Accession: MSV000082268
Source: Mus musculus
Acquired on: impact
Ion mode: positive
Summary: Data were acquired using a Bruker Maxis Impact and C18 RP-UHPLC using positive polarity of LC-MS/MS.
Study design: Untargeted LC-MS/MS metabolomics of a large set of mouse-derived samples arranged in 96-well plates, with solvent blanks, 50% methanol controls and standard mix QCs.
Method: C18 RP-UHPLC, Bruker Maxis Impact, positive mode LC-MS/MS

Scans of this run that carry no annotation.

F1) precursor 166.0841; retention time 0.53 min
> 79.0555/50
> 84.9586/206
> 91.0574/50
> 93.0681/80
> 103.0525/747
> 104.0556/103
> 105.0436/50
> 120.0788/999
> 121.0831/88

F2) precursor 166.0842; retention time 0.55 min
> 79.0542/42
> 84.9589/159
> 91.0524/65
> 93.0668/41
> 103.0531/632
> 104.0576/41
> 120.0791/999

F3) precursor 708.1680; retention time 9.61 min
> 223.0641/91
> 355.0717/91
> 356.0667/87
> 357.0668/137
> 359.0281/88
> 361.0244/81
> 708.1698/999

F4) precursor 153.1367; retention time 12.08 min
> 96.0780/45
> 98.0818/28
> 125.1058/119
> 153.1365/999

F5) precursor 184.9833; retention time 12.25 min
> 71.9293/217
> 72.9363/360
> 84.9600/164
> 90.9463/286
> 97.9676/297
> 112.9522/177
> 113.9619/681
> 114.9518/188
> 116.9699/647
> 118.9412/668
> 126.9655/395
> 128.9368/388
> 130.9646/276
> 131.9734/170
> 136.9508/329
> 148.9593/999
> 150.9554/263
> 158.9547/265
